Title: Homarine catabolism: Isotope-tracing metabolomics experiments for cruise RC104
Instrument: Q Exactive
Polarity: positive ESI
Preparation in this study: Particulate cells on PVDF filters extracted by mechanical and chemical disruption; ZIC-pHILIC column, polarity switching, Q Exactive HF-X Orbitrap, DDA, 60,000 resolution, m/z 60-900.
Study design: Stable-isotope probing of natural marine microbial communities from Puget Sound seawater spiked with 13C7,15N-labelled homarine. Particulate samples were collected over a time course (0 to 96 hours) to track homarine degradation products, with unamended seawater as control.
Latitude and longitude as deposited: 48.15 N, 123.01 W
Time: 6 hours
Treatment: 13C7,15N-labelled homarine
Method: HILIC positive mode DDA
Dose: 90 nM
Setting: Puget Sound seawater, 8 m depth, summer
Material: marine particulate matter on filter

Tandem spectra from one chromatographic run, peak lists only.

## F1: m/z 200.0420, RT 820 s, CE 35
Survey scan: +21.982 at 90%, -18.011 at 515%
176.951|100; 150.977|83; 177.026|80; 136.000|71; 159.016|61; 152.974|58; 154.010|50; 176.981|48; 132.966|45; 194.986|39

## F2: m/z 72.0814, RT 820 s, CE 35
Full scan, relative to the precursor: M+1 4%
72.081|100; 55.055|21; 57.058|7; 56.050|1

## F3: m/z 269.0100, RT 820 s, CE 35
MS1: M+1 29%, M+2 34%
128.954|100; 176.026|22; 158.015|18; 153.009|13; 144.927|11; 134.999|10; 199.042|9; 228.916|7; 181.030|6; 192.178|5

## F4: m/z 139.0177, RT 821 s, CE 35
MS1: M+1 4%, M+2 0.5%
56.966|100; 97.992|13; 116.002|13; 99.076|8; 54.912|7; 81.049|7; 63.947|7

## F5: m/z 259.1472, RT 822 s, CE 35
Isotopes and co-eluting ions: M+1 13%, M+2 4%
212.976|100; 235.992|87; 218.027|52; 217.158|29; 209.968|25; 236.005|17; 212.987|17; 248.942|17; 127.021|17; 230.933|15

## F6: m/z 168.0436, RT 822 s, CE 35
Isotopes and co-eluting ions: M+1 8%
145.028|100; 102.022|79; 120.033|70; 163.038|42; 163.020|32; 145.010|30; 122.012|27; 140.022|19; 168.044|16; 143.049|10

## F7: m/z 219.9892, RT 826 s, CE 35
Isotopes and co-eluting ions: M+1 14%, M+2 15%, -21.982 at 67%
161.096|100; 196.973|52; 178.963|19; 203.107|9; 219.989|7; 170.976|4; 194.941|3; 146.073|3; 62.983|3; 164.107|3

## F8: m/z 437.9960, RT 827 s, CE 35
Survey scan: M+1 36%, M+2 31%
274.960|100; 226.970|75; 133.086|69; 326.885|68; 342.863|67; 57.088|61; 211.091|60; 130.160|59; 81.000|53; 54.025|52

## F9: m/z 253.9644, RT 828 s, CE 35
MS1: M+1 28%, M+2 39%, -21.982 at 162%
230.949|100; 212.938|89; 253.965|20; 248.947|16; 216.860|15; 128.954|3; 63.991|2

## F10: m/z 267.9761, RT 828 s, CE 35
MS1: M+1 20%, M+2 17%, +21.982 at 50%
174.991|100; 118.878|97; 96.081|89; 109.988|78; 68.997|76; 91.870|69; 104.935|69; 139.124|65

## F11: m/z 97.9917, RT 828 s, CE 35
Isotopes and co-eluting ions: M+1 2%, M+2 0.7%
56.966|100; 74.976|2

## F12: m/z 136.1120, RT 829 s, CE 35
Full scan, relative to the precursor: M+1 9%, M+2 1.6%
136.112|100; 121.089|2

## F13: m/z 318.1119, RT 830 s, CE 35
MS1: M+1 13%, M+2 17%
313.106|100; 290.091|71; 295.096|69; 248.044|38; 254.033|21; 270.065|20; 318.112|16; 272.044|15; 292.923|13; 272.080|13

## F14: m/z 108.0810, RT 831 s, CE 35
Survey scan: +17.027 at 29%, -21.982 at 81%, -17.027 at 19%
108.081|100; 72.072|2; 80.050|1

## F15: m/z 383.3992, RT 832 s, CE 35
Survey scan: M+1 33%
219.119|100; 266.958|52; 193.134|34; 282.937|34; 379.150|34; 355.145|25

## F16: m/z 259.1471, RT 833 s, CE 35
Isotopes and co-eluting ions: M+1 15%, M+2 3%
212.976|100; 235.992|90; 218.028|75; 212.962|32; 217.159|24; 209.968|19; 253.970|14; 108.843|12

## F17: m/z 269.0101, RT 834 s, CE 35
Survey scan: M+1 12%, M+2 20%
128.954|100; 176.025|26; 144.928|17; 158.015|13; 153.010|13; 134.999|9; 228.916|9; 199.042|7; 181.031|6; 202.922|6

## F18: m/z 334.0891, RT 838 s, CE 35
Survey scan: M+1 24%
288.057|100; 306.068|83; 311.073|15; 286.042|13; 329.084|12; 304.053|6; 285.062|5; 298.236|5; 128.954|5; 148.987|5

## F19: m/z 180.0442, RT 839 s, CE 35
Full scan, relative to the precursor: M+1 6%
134.013|100; 56.966|83; 116.002|59; 152.023|30; 174.992|26; 97.992|26; 156.980|15; 157.029|13; 153.009|12; 134.999|10

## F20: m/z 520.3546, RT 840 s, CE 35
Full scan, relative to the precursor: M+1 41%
251.046|100; 99.987|86; 419.234|84; 400.821|83; 245.788|82; 452.127|79; 170.212|70; 53.957|69; 59.080|67; 76.920|67

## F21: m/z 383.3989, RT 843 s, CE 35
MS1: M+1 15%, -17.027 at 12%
220.745|100; 193.134|77; 266.957|76; 335.758|43; 282.935|39; 283.713|37; 368.775|35; 198.024|34; 145.866|31

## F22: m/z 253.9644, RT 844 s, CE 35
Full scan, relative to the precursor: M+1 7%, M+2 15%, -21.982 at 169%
230.949|100; 212.938|93; 253.965|18; 248.947|13; 128.954|5; 194.928|3; 222.928|2; 130.925|2; 210.875|2

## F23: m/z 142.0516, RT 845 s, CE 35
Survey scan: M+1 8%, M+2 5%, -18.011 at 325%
136.996|100; 96.053|48; 118.967|26; 78.992|22; 95.027|20

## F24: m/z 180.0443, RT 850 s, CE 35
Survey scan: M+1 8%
134.013|100; 56.966|74; 116.002|60; 174.992|31; 152.023|25; 97.992|25; 156.981|16; 153.010|12; 157.028|12; 176.025|11

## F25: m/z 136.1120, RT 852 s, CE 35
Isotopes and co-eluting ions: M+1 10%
136.112|100; 121.089|2

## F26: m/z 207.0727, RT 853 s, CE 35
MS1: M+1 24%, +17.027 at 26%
198.971|100; 143.030|47; 128.954|40; 100.025|34; 180.960|24; 184.043|24; 199.903|22; 122.056|19

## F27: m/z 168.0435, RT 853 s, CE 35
145.028|100; 102.022|72; 120.033|57; 163.038|30; 163.020|29; 122.012|27; 145.009|21; 140.022|15; 168.043|14; 140.004|11

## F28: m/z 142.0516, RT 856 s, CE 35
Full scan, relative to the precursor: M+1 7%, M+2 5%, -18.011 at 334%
136.996|100; 96.053|76; 71.939|35; 75.069|33; 96.084|32; 110.049|28; 126.858|28; 82.047|25

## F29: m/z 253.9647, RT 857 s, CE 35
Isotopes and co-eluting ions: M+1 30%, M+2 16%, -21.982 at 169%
230.949|100; 212.938|94; 253.965|17; 248.947|9; 248.961|3; 128.954|3; 199.798|2; 165.963|2

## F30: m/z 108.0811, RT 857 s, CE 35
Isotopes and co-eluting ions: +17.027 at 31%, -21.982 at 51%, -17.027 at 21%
108.081|100; 51.492|2; 79.567|2; 105.157|2; 61.572|2

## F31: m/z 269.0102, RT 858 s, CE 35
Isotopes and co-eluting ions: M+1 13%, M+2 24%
128.954|100; 176.025|25; 199.042|15; 153.009|12; 219.124|11; 158.015|9; 144.928|8; 219.111|7; 228.915|7; 134.999|6

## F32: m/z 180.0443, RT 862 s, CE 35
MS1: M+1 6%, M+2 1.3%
134.013|100; 56.966|63; 116.002|58; 174.992|19; 152.023|18; 97.992|18; 157.028|13; 153.010|8; 156.981|8; 134.999|6

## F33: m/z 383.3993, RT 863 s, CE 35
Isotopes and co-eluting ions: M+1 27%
127.126|100; 63.883|97; 245.070|86; 288.905|84; 78.897|83; 112.063|82; 50.991|80; 133.950|79; 63.915|76

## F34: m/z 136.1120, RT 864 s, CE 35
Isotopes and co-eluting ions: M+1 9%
136.112|100; 121.089|2

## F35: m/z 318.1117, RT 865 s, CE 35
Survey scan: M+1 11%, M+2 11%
313.106|100; 295.096|71; 290.090|71; 248.044|42; 254.033|24; 217.908|23; 318.112|17; 288.075|17; 270.065|14; 289.925|14

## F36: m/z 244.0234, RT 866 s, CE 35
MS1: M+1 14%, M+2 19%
197.992|100; 179.981|39; 100.025|38; 118.035|29; 221.007|20; 202.997|16; 238.935|13; 238.973|11; 233.967|9; 215.956|8

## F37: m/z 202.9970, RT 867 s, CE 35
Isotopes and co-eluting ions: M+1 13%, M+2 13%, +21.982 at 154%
197.992|100; 100.025|79; 118.035|55; 179.981|52; 128.954|14; 202.997|12; 82.014|8; 123.041|5; 141.051|4; 161.096|2

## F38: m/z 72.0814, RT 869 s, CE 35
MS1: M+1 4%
72.081|100; 55.055|18; 57.058|6; 56.050|1

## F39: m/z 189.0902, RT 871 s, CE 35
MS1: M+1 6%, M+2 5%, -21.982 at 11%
106.905|100; 166.175|61; 58.947|53; 103.137|49; 115.863|46; 110.048|45; 120.071|45; 92.874|45; 123.114|43

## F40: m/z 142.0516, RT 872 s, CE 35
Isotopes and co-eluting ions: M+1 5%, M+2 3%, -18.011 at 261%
96.053|100; 99.584|87; 106.048|71; 83.712|65; 99.628|64; 117.580|61; 123.777|61; 56.134|61; 58.389|61; 71.394|56

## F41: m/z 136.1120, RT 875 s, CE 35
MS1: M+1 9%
136.112|100; 121.089|2

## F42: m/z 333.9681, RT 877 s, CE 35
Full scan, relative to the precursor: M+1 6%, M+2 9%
288.057|100; 219.049|62; 306.068|60; 269.926|48; 219.037|36; 311.072|30; 176.844|19; 92.114|18; 284.853|18; 68.985|15

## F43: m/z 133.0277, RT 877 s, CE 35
90.569|100; 104.635|89; 96.327|83; 69.422|82; 79.188|77; 78.897|76; 115.740|73; 66.053|66

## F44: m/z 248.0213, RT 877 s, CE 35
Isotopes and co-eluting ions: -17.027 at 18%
133.028|100; 226.940|25; 226.953|24; 216.253|19; 90.989|18; 110.099|16; 211.075|16; 55.997|15

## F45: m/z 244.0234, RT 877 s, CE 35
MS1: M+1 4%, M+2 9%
197.992|100; 179.981|41; 100.025|35; 118.035|24; 221.008|19; 202.997|15; 82.014|6; 141.051|1

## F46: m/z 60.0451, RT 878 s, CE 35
60.064|100; 60.045|84; 60.058|33

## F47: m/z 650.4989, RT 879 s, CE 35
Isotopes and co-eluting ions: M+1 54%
133.028|100; 248.022|82; 363.016|23; 230.995|22; 478.009|19; 218.959|16; 593.004|5; 72.076|4; 604.870|4; 566.410|4

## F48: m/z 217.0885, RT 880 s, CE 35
190.953|100; 172.943|51; 213.969|36; 195.959|19; 56.966|14; 208.964|12; 190.140|9; 182.919|9; 61.938|9; 203.253|9

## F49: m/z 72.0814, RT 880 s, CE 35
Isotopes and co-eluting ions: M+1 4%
72.081|100; 55.055|16; 57.058|5

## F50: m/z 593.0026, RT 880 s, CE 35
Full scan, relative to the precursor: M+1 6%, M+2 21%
133.028|100; 248.022|87; 230.995|26; 363.015|5; 116.002|3; 171.814|2; 184.909|2; 435.768|2; 96.062|2; 152.879|2

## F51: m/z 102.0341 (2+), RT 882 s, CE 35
79.018|100; 56.966|99; 88.024|95; 60.958|74; 74.061|63; 74.097|59; 67.511|36; 58.066|30; 76.516|23; 72.081|14

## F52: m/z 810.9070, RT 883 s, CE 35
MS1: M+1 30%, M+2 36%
465.926|100; 252.964|46; 368.942|41; 350.932|34; 270.975|28; 271.959|7; 367.959|6; 253.948|5; 293.989|3; 137.983|3

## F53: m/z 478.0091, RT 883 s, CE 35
133.028|100; 248.022|42; 230.995|22; 226.981|4; 427.373|4; 237.110|4; 116.001|4; 429.655|4; 69.896|4; 377.327|3

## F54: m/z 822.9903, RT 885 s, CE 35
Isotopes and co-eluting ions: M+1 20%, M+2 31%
248.021|100; 133.028|84; 363.015|59; 230.995|28; 345.989|10; 478.009|10; 215.977|4; 593.004|4; 460.982|2; 116.001|2

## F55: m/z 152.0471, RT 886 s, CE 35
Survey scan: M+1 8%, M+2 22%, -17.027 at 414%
152.047|100; 59.074|21; 58.066|17; 140.118|1; 63.900|1; 53.029|1; 105.066|1

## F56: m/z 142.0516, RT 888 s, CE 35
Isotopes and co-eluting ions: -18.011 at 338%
96.053|100; 127.069|55; 110.871|45; 83.110|45

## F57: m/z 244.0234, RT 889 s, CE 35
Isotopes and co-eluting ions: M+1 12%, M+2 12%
197.992|100; 179.981|43; 100.025|38; 118.035|22; 221.008|19; 202.997|17; 82.014|8; 244.024|2; 123.041|1; 141.051|1

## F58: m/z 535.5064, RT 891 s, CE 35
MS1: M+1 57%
133.028|100; 248.022|74; 363.015|38; 163.011|33; 517.960|31; 63.928|30; 423.028|29; 386.241|29; 308.735|29; 226.984|28

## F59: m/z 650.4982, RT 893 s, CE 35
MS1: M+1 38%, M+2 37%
133.028|100; 248.022|80; 219.172|28; 230.995|23; 363.015|20; 478.011|16; 379.132|7; 593.003|7; 560.391|7; 640.606|7

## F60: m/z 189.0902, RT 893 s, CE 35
106.905|100; 165.942|42; 120.981|39

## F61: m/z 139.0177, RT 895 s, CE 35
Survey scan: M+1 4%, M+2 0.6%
56.966|100; 134.012|18; 97.992|17; 116.002|12; 111.056|11; 72.967|9; 72.887|9

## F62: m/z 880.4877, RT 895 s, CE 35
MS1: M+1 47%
248.022|100; 133.028|84; 230.995|29; 363.015|26; 218.021|24; 593.002|21; 218.009|14; 478.009|14; 707.995|13; 151.911|7

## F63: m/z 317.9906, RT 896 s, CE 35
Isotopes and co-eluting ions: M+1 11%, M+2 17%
295.096|100; 313.106|87; 290.091|67; 301.976|44; 248.044|34; 288.075|30; 254.034|21; 272.044|18; 266.054|15; 270.064|15

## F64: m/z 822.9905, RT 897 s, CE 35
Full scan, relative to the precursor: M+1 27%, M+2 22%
133.028|100; 248.021|92; 363.015|56; 230.995|37; 478.009|13; 345.989|10; 593.002|5; 707.997|5; 116.001|3; 815.659|3

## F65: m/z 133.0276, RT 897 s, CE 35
72.422|100; 75.606|81; 69.437|78; 61.532|63

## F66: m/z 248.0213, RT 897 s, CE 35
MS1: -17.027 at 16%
133.028|100; 226.969|49; 92.937|30; 112.140|30

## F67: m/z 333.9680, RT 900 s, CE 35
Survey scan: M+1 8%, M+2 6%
288.057|100; 306.068|64; 311.074|17; 269.926|14; 270.048|10; 107.876|10; 54.029|8

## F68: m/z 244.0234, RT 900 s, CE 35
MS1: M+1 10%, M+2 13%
197.992|100; 179.981|42; 100.025|36; 118.035|24; 221.008|22; 202.997|16; 82.014|5; 244.023|2; 161.971|2

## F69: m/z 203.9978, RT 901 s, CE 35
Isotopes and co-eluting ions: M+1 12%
198.993|100; 101.025|63; 180.982|52; 119.036|44; 197.992|18; 100.025|17; 118.035|10; 179.981|9; 203.999|9; 83.015|7

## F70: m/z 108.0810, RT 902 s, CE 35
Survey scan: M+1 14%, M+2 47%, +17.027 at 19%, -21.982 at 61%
108.081|100; 69.103|2; 60.052|2; 69.095|2; 69.022|1

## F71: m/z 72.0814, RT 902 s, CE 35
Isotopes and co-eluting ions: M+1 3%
72.081|100; 55.055|17; 57.058|5; 56.050|1

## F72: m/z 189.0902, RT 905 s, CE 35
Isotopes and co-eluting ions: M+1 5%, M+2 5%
106.905|100; 129.035|62; 104.068|60; 161.821|58; 171.966|56; 110.990|55

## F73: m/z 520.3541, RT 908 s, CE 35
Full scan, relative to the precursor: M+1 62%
363.172|100; 218.011|81; 251.047|81; 218.024|60; 307.110|36; 459.316|31; 419.234|30; 172.134|29; 129.025|28; 239.969|27

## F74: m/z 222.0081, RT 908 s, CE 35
198.993|100; 107.049|70; 119.049|56; 178.124|46; 119.036|42; 176.025|40; 166.087|40; 219.856|38

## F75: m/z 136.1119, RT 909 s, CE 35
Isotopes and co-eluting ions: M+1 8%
136.112|100; 121.089|2

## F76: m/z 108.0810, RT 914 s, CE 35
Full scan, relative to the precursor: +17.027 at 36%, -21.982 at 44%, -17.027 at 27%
108.081|100; 74.246|2; 82.604|2; 63.770|2; 86.826|2; 80.326|2; 59.760|2; 69.412|2

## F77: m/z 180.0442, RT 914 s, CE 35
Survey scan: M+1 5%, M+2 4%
134.013|100; 56.966|55; 116.002|50; 97.992|22; 152.023|22; 100.025|15; 157.029|11; 118.035|9; 174.985|6; 139.018|4

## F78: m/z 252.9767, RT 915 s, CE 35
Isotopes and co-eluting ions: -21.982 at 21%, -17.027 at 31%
221.985|100; 140.903|99; 203.786|98; 226.963|93; 153.009|88; 50.015|82; 57.062|82

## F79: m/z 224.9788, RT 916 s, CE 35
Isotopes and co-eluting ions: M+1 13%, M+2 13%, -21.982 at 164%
201.963|100; 219.974|57; 196.958|40; 178.947|40; 96.081|13; 224.979|13; 208.181|10; 153.010|6; 176.026|6; 158.015|6

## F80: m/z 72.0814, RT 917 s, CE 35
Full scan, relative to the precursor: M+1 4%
72.081|100; 55.055|18; 57.058|5; 56.050|1

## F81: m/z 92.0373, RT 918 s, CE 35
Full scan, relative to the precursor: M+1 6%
52.019|100; 65.027|22; 92.037|8; 85.118|7; 58.027|7

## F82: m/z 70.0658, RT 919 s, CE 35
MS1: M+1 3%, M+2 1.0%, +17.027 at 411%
70.066|100; 53.039|7; 68.050|2

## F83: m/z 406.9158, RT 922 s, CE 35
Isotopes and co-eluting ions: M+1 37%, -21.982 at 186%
301.974|100; 142.939|74; 372.406|71; 314.057|67; 360.256|63; 269.906|63; 236.729|62; 202.987|62; 256.926|60; 198.022|58

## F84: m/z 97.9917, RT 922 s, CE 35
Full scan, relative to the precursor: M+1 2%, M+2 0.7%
56.966|100; 74.976|2

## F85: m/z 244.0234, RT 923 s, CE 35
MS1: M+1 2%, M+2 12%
197.992|100; 179.981|40; 100.025|32; 118.035|25; 221.008|22; 202.997|19; 233.967|9; 215.956|8; 238.972|7; 238.935|6

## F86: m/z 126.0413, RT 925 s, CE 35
102.022|100; 101.025|71; 103.026|70; 120.033|69; 119.036|59; 121.015|58; 84.928|41; 121.036|41; 85.051|39; 111.852|36

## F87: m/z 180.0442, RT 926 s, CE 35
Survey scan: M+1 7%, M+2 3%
134.012|100; 56.966|67; 116.002|57; 152.023|28; 97.992|20; 100.025|17; 118.035|16; 157.028|14; 174.985|11; 153.009|8

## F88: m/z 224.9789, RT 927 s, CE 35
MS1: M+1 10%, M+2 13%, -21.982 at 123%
201.963|100; 219.974|55; 196.958|41; 178.947|35; 224.979|12; 208.181|11; 96.081|11; 158.015|9; 176.025|9; 153.009|6

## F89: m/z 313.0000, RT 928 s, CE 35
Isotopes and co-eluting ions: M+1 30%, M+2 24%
91.055|100; 149.024|45; 193.133|15; 200.865|13; 80.114|13; 288.328|12; 134.999|12; 241.931|12; 306.911|11

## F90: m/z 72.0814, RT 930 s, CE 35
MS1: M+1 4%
72.081|100; 55.055|16; 57.058|6; 56.050|1

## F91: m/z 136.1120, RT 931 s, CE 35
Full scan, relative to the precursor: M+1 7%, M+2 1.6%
136.112|100; 121.089|2

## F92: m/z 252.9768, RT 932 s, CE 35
176.026|100; 153.010|59; 230.000|49; 239.178|37; 74.044|35; 128.954|34; 89.977|32; 198.078|32; 54.072|32; 127.129|32

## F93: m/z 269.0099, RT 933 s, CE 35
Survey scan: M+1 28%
150.976|100; 222.025|96; 128.953|86; 158.015|73; 222.014|56; 176.025|53; 72.094|49; 85.987|48; 223.072|45; 215.032|42

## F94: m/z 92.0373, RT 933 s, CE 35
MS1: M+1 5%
52.019|100; 65.027|23; 92.037|9; 72.002|8; 56.920|8

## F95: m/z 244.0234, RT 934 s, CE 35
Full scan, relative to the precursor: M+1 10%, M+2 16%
197.992|100; 179.981|43; 100.025|34; 118.035|30; 221.007|20; 202.997|17; 233.967|10; 238.935|9; 215.956|9; 238.972|8

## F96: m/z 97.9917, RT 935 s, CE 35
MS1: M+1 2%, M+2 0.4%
56.966|100; 74.976|2

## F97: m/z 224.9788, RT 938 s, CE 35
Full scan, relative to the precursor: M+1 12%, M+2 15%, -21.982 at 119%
201.963|100; 219.973|57; 196.958|41; 178.947|34; 224.979|14; 176.025|13; 96.081|8; 158.015|7; 208.181|7; 153.010|7

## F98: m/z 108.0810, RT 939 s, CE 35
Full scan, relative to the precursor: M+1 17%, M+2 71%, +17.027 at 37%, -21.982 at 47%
108.081|100; 106.052|2; 51.991|2; 68.034|2

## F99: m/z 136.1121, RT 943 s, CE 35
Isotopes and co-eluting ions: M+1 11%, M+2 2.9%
136.112|100; 121.089|2

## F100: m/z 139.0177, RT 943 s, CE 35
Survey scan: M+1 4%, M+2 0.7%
56.966|100; 116.002|24; 97.992|14; 134.012|13

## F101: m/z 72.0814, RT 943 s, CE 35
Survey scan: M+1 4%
72.081|100; 55.055|17; 57.058|7

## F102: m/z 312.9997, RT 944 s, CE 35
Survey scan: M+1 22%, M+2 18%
91.055|100; 149.023|32; 286.906|15; 193.133|13; 69.046|12; 272.142|11; 103.894|11; 69.021|11; 168.852|10; 86.046|10

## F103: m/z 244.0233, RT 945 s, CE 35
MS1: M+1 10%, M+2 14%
197.992|100; 179.981|40; 100.025|30; 118.035|28; 221.008|20; 202.997|18; 238.935|11; 215.956|10; 238.973|9; 233.967|9

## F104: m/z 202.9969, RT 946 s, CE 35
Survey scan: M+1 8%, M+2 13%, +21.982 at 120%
197.992|100; 100.025|75; 179.981|57; 118.035|49; 128.954|13; 202.997|10; 82.014|8; 123.040|5; 141.051|4; 161.096|3

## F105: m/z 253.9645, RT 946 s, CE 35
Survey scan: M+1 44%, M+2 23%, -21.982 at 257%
230.949|100; 212.938|87; 222.010|22; 253.965|16; 69.001|9; 172.082|8; 168.207|7; 81.070|7; 56.023|7; 82.060|7

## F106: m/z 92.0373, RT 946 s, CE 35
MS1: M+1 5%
52.019|100; 65.027|14; 92.038|11; 86.032|8; 76.062|8; 50.034|8

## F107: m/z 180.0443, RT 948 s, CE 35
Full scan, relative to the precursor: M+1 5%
134.013|100; 56.966|70; 116.002|66; 152.023|30; 97.992|24; 157.028|17; 100.025|14; 174.985|13; 153.009|8; 174.992|8

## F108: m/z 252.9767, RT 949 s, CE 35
128.954|100; 71.992|80; 158.015|73; 176.026|72; 113.901|67; 94.089|67; 186.103|65; 72.008|61; 119.983|61; 103.071|61

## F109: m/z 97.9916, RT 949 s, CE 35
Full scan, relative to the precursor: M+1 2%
56.966|100; 74.976|2

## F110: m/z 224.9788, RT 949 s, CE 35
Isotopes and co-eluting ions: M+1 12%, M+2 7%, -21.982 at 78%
201.963|100; 219.973|63; 196.958|42; 178.947|32; 224.979|12; 176.025|11; 96.081|11; 158.015|9; 153.009|9; 208.181|8

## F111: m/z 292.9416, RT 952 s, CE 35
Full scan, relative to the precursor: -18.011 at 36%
288.057|100; 128.954|87; 226.955|42; 150.029|37; 126.062|34; 260.224|34; 113.001|33; 192.990|33; 67.915|31; 111.084|30

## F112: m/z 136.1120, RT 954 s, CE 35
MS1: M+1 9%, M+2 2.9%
136.112|100; 121.089|2

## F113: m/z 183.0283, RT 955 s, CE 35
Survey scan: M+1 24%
155.007|100; 136.996|72; 178.023|53; 160.012|28; 110.071|10; 135.992|7; 136.000|5; 166.134|5; 183.028|5; 118.986|4

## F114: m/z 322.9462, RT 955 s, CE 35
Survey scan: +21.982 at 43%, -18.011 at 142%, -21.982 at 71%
296.879|100; 237.972|47; 214.955|34; 232.966|28; 255.982|24; 314.889|18; 317.929|18; 64.016|15; 229.917|14; 252.930|13

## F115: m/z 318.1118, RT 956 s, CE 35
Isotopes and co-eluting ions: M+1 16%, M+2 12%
313.106|100; 290.090|95; 295.096|67; 248.043|45; 289.924|34; 312.902|23; 254.033|21; 270.064|21; 272.043|20; 318.112|20

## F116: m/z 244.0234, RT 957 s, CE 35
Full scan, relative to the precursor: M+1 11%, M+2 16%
197.992|100; 179.981|43; 100.025|33; 118.035|28; 221.008|18; 202.997|18; 233.967|12; 238.935|11; 215.956|11; 238.972|9

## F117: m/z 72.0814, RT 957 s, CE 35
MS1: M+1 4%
72.081|100; 55.055|20; 57.058|6; 56.050|1; 53.039|1

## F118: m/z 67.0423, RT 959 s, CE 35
67.030|100; 66.736|22; 66.464|20
